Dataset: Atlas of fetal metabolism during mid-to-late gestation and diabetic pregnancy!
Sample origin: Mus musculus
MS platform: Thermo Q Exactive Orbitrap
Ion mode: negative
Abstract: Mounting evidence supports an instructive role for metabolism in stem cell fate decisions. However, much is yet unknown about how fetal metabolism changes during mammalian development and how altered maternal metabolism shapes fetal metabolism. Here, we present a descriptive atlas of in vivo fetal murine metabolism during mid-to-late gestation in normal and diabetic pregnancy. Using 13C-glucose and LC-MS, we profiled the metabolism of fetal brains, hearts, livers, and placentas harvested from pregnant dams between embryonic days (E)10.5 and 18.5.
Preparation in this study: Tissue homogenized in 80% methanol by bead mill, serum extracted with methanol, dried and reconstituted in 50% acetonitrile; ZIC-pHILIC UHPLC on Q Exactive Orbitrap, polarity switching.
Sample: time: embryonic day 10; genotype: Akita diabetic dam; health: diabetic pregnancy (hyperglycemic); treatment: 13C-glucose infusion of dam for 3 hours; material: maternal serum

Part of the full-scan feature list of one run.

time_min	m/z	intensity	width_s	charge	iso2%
7.35	340.1440	1.0e5	30	-	-
7.35	255.0757	1.0e5	12	-	-
7.35	71.0195	9.4e4	21	-	-
7.35	87.0257	8.1e4	27	-	-
7.40	136.0501	4.8e5	30	-	-
7.40	123.9867	4.1e5	12	-	-
7.40	125.0162	3.6e5	24	-	-
7.40	73.0279	3.5e5	36	-	-
7.40	368.1473	2.6e5	27	-	-
7.40	117.0361	2.4e5	30	-	-
7.40	225.0603	2.4e5	27	-	-
7.40	99.0071	2.3e5	33	-	-
7.40	269.0865	2.2e5	27	-	-
7.40	96.0156	2.2e5	33	-	-
7.40	97.0278	1.9e5	30	-	-
7.40	438.1475	1.8e5	18	-	-
7.40	353.0944	1.7e5	12	-	-
7.40	71.0187	1.4e5	30	-	-
7.40	134.0434	1.3e5	24	-	-
7.40	107.0333	1.1e5	30	-	-
7.40	496.1650	1.1e5	18	-	-
7.40	303.1108	7.6e4	15	-	-
7.40	143.0519	6.5e4	24	-	-
7.40	367.2911	5.5e4	18	-	-
7.45	179.0798	4.8e5	30	-	-
7.45	179.0269	4.1e5	18	1	-
7.45	179.0466	3.5e5	21	-	-
7.45	379.1438	2.1e5	27	-	-
7.45	112.0500	1.8e5	51	-	-
7.45	492.1175	1.7e5	33	1	-
7.45	99.0434	1.7e5	30	-	-
7.45	408.1427	1.6e5	21	-	-
7.45	101.0335	1.6e5	33	-	-
7.45	119.0187	1.5e5	33	-	-
7.45	113.0188	1.5e5	27	-	-
7.45	97.0189	1.1e5	30	-	-
7.45	101.0192	1.1e5	21	-	-
7.45	179.0711	1.0e5	24	-	-
7.45	161.0211	9.7e4	27	-	-
7.45	81.0330	9.5e4	30	-	-
7.45	119.0290	9.4e4	27	-	-
7.45	119.0683	9.0e4	15	-	-
7.45	138.0180	8.0e4	209	-	-
7.45	161.0982	7.6e4	24	-	-
7.45	142.9946	6.8e4	21	-	-
7.45	143.0148	5.8e4	24	-	-
7.50	179.0292	4.3e5	33	1	-
7.50	179.1176	3.7e5	30	-	-
7.50	123.9676	3.5e5	21	-	-
7.50	75.0072	3.5e5	45	-	-
7.50	125.0028	3.4e5	21	-	-
7.50	89.0450	3.0e5	27	-	-
7.50	277.0319	2.3e5	45	-	-
7.50	113.0098	2.2e5	27	-	-
7.50	124.0131	2.0e5	21	-	-
7.50	113.0546	1.9e5	30	-	-
7.50	382.0465	1.7e5	21	-	-
7.50	101.0114	1.7e5	30	-	-
7.50	526.1161	1.6e5	18	-	-
7.50	270.0755	1.6e5	21	-	-
7.50	145.0704	1.5e5	15	-	-
7.50	101.0497	1.4e5	33	-	-
7.50	327.0670	1.4e5	18	-	-
7.50	381.0995	1.4e5	30	-	-
7.50	253.0553	1.3e5	18	-	-
7.50	514.0996	1.2e5	18	-	-
7.50	96.9759	1.1e5	133	-	-
7.50	182.9346	1.0e5	48	-	-
7.50	359.0420	1.0e5	27	-	-
7.50	367.0266	9.6e4	12	-	-
7.50	181.0434	7.0e4	15	-	-
7.55	146.0575	4.8e5	18	-	-
7.55	242.0505	3.3e5	21	-	-
7.55	202.0707	2.6e5	18	-	-
7.55	115.0383	2.4e5	36	-	-
7.55	115.0020	1.9e5	24	-	-
7.55	552.1873	1.9e5	24	-	-
7.55	173.0440	1.8e5	21	-	-
7.55	89.0412	1.7e5	39	-	-
7.55	288.0746	1.4e5	12	-	-
7.55	390.1422	1.4e5	36	-	-
7.55	113.0376	1.3e5	15	-	-
7.55	111.0072	1.1e5	33	-	-
7.55	555.1526	1.0e5	36	-	-
7.55	374.1486	9.5e4	12	-	-
7.55	179.0385	8.9e4	21	-	-
7.55	191.0548	8.3e4	32	-	-
7.55	559.2060	7.0e4	21	-	-
7.60	193.0339	4.5e5	18	-	-
7.60	145.0554	3.9e5	12	-	-
7.60	145.0124	3.6e5	23	-	-
7.60	188.1024	3.4e5	18	-	-
7.60	546.1696	3.3e5	27	-	-
7.60	336.1396	3.2e5	21	1	-
7.60	317.1283	2.7e5	12	-	-
7.60	167.0421	2.1e5	18	-	-
7.60	335.0938	2.0e5	30	-	-
7.60	356.1480	2.0e5	18	-	-
7.60	325.2797	1.6e5	15	-	-
7.60	325.1835	1.6e5	18	-	-
7.60	125.0339	1.5e5	18	-	-
7.60	417.1858	1.2e5	27	-	-
7.60	349.1601	1.2e5	24	-	-
7.60	178.0334	9.8e4	12	-	-
7.60	239.0636	9.2e4	18	-	-
7.60	347.1054	9.1e4	18	-	-
7.60	139.0053	5.6e4	15	-	-
7.60	114.0543	5.4e4	23	-	-
7.65	416.1391	4.8e5	18	1	-
7.65	550.1760	4.2e5	30	1	-
7.65	113.0338	4.1e5	15	-	-
7.65	269.0971	3.1e5	15	-	-
7.65	249.0539	2.4e5	18	-	-
7.65	242.0965	1.6e5	15	-	-
7.65	299.1175	1.5e5	17	-	-
7.65	283.0285	1.4e5	15	-	-
7.65	422.1590	1.4e5	12	-	-
7.65	391.1010	1.2e5	15	-	-
7.65	376.0999	1.1e5	12	-	-
7.65	556.1963	1.1e5	27	-	-
7.65	554.1556	5.9e4	21	-	-
7.70	147.0281	4.6e5	38	-	-
7.70	209.0287	2.7e5	20	-	-
7.70	296.9871	2.6e5	17	-	-
7.70	289.9941	2.3e5	26	-	-
7.70	294.0748	2.1e5	11	-	-
7.70	444.1701	1.9e5	14	-	-
7.70	103.9973	1.8e5	72	-	-
7.70	298.9855	1.7e5	20	-	-
7.70	267.0711	1.6e5	15	-	-
7.70	363.0723	1.6e5	15	-	-
7.70	275.0453	1.4e5	30	-	-
7.70	371.0813	1.3e5	20	-	-
7.70	144.0048	1.2e5	38	-	-
7.70	389.1186	1.1e5	21	-	-
7.70	225.0981	1.1e5	14	-	-
7.70	341.1075	1.0e5	23	-	-
7.70	184.0599	7.1e4	12	-	-
7.74	475.0971	3.0e5	14	-	-
7.74	273.0064	1.4e5	17	-	-
7.74	290.0621	1.3e5	11	-	-
7.74	239.1391	6.2e4	20	-	-
7.74	107.0284	5.4e4	11	-	-
7.79	515.1112	4.4e5	15	-	-
7.79	512.1015	3.4e5	12	-	-
7.79	329.1009	2.2e5	12	-	-
7.79	493.1136	1.9e5	18	-	-
7.79	168.0803	9.3e4	350	-	-
7.84	344.0039	2.8e5	20	-	-
7.84	896.8998	1.9e5	24	2	-
7.84	823.1510	1.7e5	12	-	-
7.84	130.9993	1.3e5	17	-	-
7.84	454.0429	1.0e5	12	-	-
7.84	182.9541	9.2e4	36	-	-
7.89	156.0418	4.3e5	21	-	-
7.89	313.1944	4.3e5	18	-	-
7.89	600.1174	2.6e5	18	1	-
7.89	462.0657	1.9e5	18	-	-
7.89	584.0780	1.8e5	24	-	-
7.89	167.9590	9.5e4	15	-	-
7.89	315.1109	8.8e4	12	-	-
7.89	86.0220	6.2e4	18	-	-
7.94	957.1476	4.7e5	12	1	43
7.94	80.1197	4.6e5	12	-	-
7.94	808.1059	4.4e5	12	2	-
7.94	72.7706	4.1e5	24	-	-
7.94	168.0048	3.8e5	18	-	-
7.94	145.0364	3.6e5	24	-	-
7.94	824.0841	3.5e5	15	2	-
7.94	583.1712	3.4e5	21	1	-
7.94	321.0405	3.3e5	15	-	-
7.94	369.0080	3.0e5	22	-	-
7.94	647.0813	2.8e5	18	1	-
7.94	284.0315	2.5e5	15	-	-
7.94	635.0992	2.5e5	18	2	-
7.94	78.2630	2.4e5	18	-	-
7.94	273.0721	2.2e5	24	-	-
7.94	244.0002	2.0e5	15	-	-
7.94	335.0331	2.0e5	25	-	-
7.94	71.5667	1.9e5	12	-	-
7.94	71.4543	1.8e5	22	-	-
7.94	496.5451	1.6e5	15	-	-
7.94	73.2295	1.5e5	15	-	-
7.94	80.1188	1.4e5	15	-	-
7.94	140.0007	1.3e5	15	-	-
7.94	272.0317	1.3e5	15	-	-
7.94	164.4550	1.1e5	12	-	-
7.94	269.0084	1.1e5	15	-	-
7.94	214.0472	1.0e5	27	-	-
7.94	129.0904	6.9e4	385	-	-
7.94	77.2962	6.1e4	15	-	-
7.94	134.9594	5.4e4	22	-	-
7.99	434.0707	4.5e5	15	1	-
7.99	291.1041	4.3e5	24	-	-
7.99	164.0191	4.2e5	15	-	-
7.99	255.0461	4.1e5	27	-	-
7.99	725.0583	4.1e5	15	-	-
7.99	169.9749	4.0e5	19	-	-
7.99	156.0724	3.6e5	12	-	-
7.99	291.0168	3.4e5	13	-	-
7.99	247.0923	3.3e5	24	-	-
7.99	488.0552	3.0e5	15	-	-
7.99	164.0399	3.0e5	15	-	-
7.99	90.9697	2.6e5	28	-	-
7.99	328.9970	2.5e5	25	-	-
7.99	156.0268	2.5e5	18	-	-
7.99	476.0815	2.4e5	19	-	-
7.99	313.0761	2.1e5	22	-	-
7.99	291.1532	2.1e5	22	-	-
7.99	384.9864	1.9e5	18	-	-
7.99	183.9905	1.6e5	18	-	-
7.99	981.1117	1.5e5	19	-	-
7.99	311.0184	1.4e5	22	-	-
7.99	123.0415	1.4e5	19	-	-
7.99	253.0302	1.3e5	15	-	-
7.99	125.9849	1.2e5	15	-	-
7.99	156.0482	1.0e5	15	-	-
7.99	110.0073	1.0e5	18	-	-
7.99	505.0367	9.7e4	19	-	-
7.99	130.0493	6.9e4	35	-	-
8.04	329.0734	4.5e5	22	-	-
8.04	164.0251	3.5e5	16	-	-
8.04	291.1193	2.9e5	19	-	-
8.04	826.0787	2.7e5	16	-	-
8.04	811.1018	2.1e5	16	-	-
8.04	683.0315	1.7e5	25	-	-
8.04	88.0387	1.2e5	22	-	-
8.04	540.1154	9.1e4	28	-	-
8.09	504.1238	4.2e5	16	-	-
8.09	493.0386	1.4e5	13	-	-
8.09	182.9875	1.1e5	76	-	-
8.09	244.0581	9.8e4	10	-	-
8.09	369.0594	7.4e4	25	-	-
8.15	182.9358	1.3e5	189	-	-
8.15	171.1375	7.2e4	74	-	-
8.15	162.9564	7.1e4	94	-	-
8.15	687.0270	5.8e4	19	-	-
8.15	166.0274	5.4e4	13	-	-
8.15	98.0231	5.2e4	505	-	-
8.15	307.0790	4.8e4	16	-	-
8.15	184.9319	4.2e4	52	-	-
8.15	118.0493	3.5e4	52	-	-
8.20	341.9978	4.7e5	23	-	-
8.20	160.0599	3.6e5	16	-	-
8.20	305.0979	1.4e5	23	-	-
8.20	607.1293	1.2e5	16	-	-
8.20	252.0172	8.1e4	13	-	-
8.20	177.0390	6.3e4	55	-	-
8.20	300.0475	6.1e4	13	-	-
8.20	157.0489	4.3e4	54	-	-
8.20	168.0484	3.7e4	55	-	-
8.20	184.0598	3.6e4	49	-	-
8.20	142.0493	3.3e4	58	-	-
8.20	686.0309	3.0e4	13	-	-
8.20	167.0641	3.0e4	45	-	-
8.20	157.0854	2.6e4	42	-	-
8.20	668.0552	2.3e4	23	-	-
8.26	177.9911	3.8e5	26	-	-
8.26	286.0015	2.7e5	23	1	-
8.26	166.0208	2.3e5	29	-	-
8.26	176.4951	9.1e4	19	-	-
8.26	343.0442	6.6e4	29	-	-
8.26	327.0670	5.6e4	29	-	-
8.26	150.0382	4.6e4	36	-	-
8.26	669.0502	3.6e4	16	-	-
8.26	125.0228	3.0e4	42	-	-
8.26	189.0390	2.3e4	13	-	-
8.26	392.9754	2.2e4	16	-	-
8.31	103.9973	1.1e5	61	-	-
8.31	374.9767	6.1e4	16	-	-
8.31	558.0616	4.8e4	16	-	-
8.31	263.0086	4.3e4	13	-	-
8.31	376.9741	3.8e4	13	-	-
8.31	684.0345	3.6e4	23	-	-
8.31	254.0329	3.2e4	20	-	-
8.31	99.0435	3.0e4	23	-	-
8.31	91.0384	2.9e4	54	-	-
8.31	103.0133	2.5e4	45	-	-
8.31	632.1698	2.4e4	42	-	-
8.31	268.0487	2.3e4	13	-	-
8.31	399.0215	2.0e4	26	-	-
8.36	193.0339	3.7e5	23	1	8
8.36	363.0319	1.7e5	16	-	-
8.36	463.0953	1.4e5	20	-	-
8.36	381.0424	1.2e5	16	1	-
8.36	172.9564	1.1e5	39	-	-
8.36	341.1074	9.6e4	29	1	-
8.36	182.9379	8.6e4	35	-	-
8.36	501.0415	5.6e4	20	-	-
8.36	248.9826	4.0e4	13	-	-
8.36	371.0816	3.9e4	23	-	-
8.36	116.9579	3.7e4	58	-	-
8.36	80.9731	3.7e4	16	-	-
8.36	191.0873	3.5e4	26	-	-
8.36	702.0029	3.1e4	13	1	-
8.36	184.9510	3.0e4	38	-	-
8.36	516.1117	2.8e4	13	-	-
8.36	131.0231	2.8e4	23	-	-
8.36	127.0496	2.0e4	39	-	-
8.36	114.9564	1.8e4	33	-	-
8.36	156.0651	1.5e4	23	-	-
8.41	229.0105	4.3e5	16	-	-
8.41	369.9808	8.8e4	19	-	-
8.41	144.0047	6.1e4	36	-	-
8.41	191.0475	4.4e4	29	-	-
8.41	152.0450	3.1e4	29	-	-
8.41	365.0349	3.0e4	13	-	-
8.41	483.1078	2.6e4	36	-	-
8.41	217.0145	2.5e4	20	-	-
8.41	387.9792	2.4e4	13	-	-
8.41	648.1962	2.4e4	13	-	-
8.41	355.0502	2.2e4	16	-	-
8.41	213.0003	1.8e4	20	-	-
8.41	170.0808	1.4e4	26	-	-
8.47	401.0554	4.8e5	20	1	6
8.47	112.0387	3.6e5	23	1	-
8.47	383.0451	3.3e5	20	1	6
8.47	419.0661	3.0e5	20	1	-
8.47	111.0071	2.9e5	26	1	-
8.47	190.0164	2.7e5	23	-	-
8.47	390.9797	1.4e5	26	1	-
8.47	313.0029	1.3e5	26	-	-
8.47	678.0364	1.1e5	23	1	-
8.47	372.9689	9.7e4	26	-	-
8.47	368.9833	7.9e4	20	-	-
8.47	303.1297	5.3e4	16	-	-
8.47	697.0072	5.1e4	16	-	-
8.47	147.0086	5.0e4	29	-	-
8.47	389.9837	4.4e4	26	-	-
8.47	203.0659	4.3e4	13	-	-
8.47	146.9808	4.0e4	26	-	-
8.47	115.0487	3.3e4	20	-	-
8.47	184.8934	3.2e4	33	-	-
8.47	700.0191	3.1e4	20	-	-
8.47	337.0399	3.1e4	23	-	-
8.47	260.0222	2.9e4	23	-	-
8.47	129.0016	2.8e4	20	-	-
8.47	130.9970	2.8e4	23	-	-
8.47	312.0064	2.7e4	23	-	-
8.47	94.9689	2.7e4	49	-	-
8.47	94.9544	2.4e4	23	-	-
8.47	311.1676	2.1e4	29	-	-
8.47	146.0266	2.0e4	13	-	-
8.47	184.9680	1.9e4	16	-	-
8.53	87.0071	3.4e5	33	1	-
8.53	426.0203	3.1e5	20	1	-
8.53	85.0279	1.5e5	39	-	-
8.53	165.0389	1.5e5	33	-	-
8.53	677.0378	9.4e4	20	-	-
8.53	166.0130	8.3e4	20	-	-
8.53	194.0284	6.5e4	33	-	-
8.53	120.0108	5.5e4	23	-	-
8.53	197.0384	5.1e4	26	-	-
8.53	83.0122	4.8e4	42	-	-
8.53	323.0269	3.4e4	13	-	-
8.53	122.0231	3.4e4	26	-	-
8.53	260.9982	3.3e4	13	-	-
8.53	94.9914	3.2e4	45	-	-
8.53	468.9561	2.7e4	23	-	-
8.53	134.0345	2.6e4	20	-	-
8.53	699.0187	2.4e4	13	-	-
8.53	152.9790	2.3e4	20	-	-
8.53	503.0333	2.1e4	17	-	-
8.53	370.9784	2.0e4	13	-	-
8.53	246.9601	1.4e4	23	-	-
8.58	210.0271	1.7e5	17	-	-
8.58	175.0232	1.4e5	20	1	-
8.58	99.0071	1.0e5	48	-	-
8.58	521.0548	8.9e4	23	1	-
8.58	364.9833	7.7e4	33	-	-
8.58	382.9940	5.9e4	26	-	-
8.58	569.0513	5.5e4	20	-	-
8.58	167.0561	4.6e4	55	-	-
8.58	258.0372	3.9e4	13	-	-
8.58	198.9527	3.5e4	39	-	-
8.58	293.9962	3.2e4	26	-	-
8.58	129.0336	2.6e4	20	-	-
8.58	371.9725	2.1e4	23	-	-
8.58	140.9639	1.8e4	17	-	-
8.64	353.1475	1.4e5	26	-	-
8.64	253.0489	1.1e5	17	-	-
8.64	251.0025	8.5e4	13	-	-
8.64	185.0747	7.3e4	32	-	-
8.64	328.9798	6.9e4	17	-	-
8.64	260.9918	6.5e4	16	-	-
8.64	168.9892	6.3e4	17	-	-
8.64	147.0753	3.7e4	23	-	-
8.64	182.9294	3.3e4	29	-	-
8.64	174.0503	3.1e4	13	-	-
8.64	245.9542	2.7e4	39	-	-
8.64	184.9340	2.7e4	19	-	-
8.64	249.1484	2.5e4	48	-	-
8.64	184.9528	2.4e4	36	-	-
8.64	105.0362	2.4e4	32	-	-
8.64	202.9415	2.4e4	38	-	-
8.64	431.1135	2.3e4	13	-	-
8.64	122.9659	2.2e4	29	-	-
8.64	131.0697	1.8e4	33	-	-
8.69	259.0118	1.2e5	33	-	-
8.69	233.0766	7.5e4	19	-	-
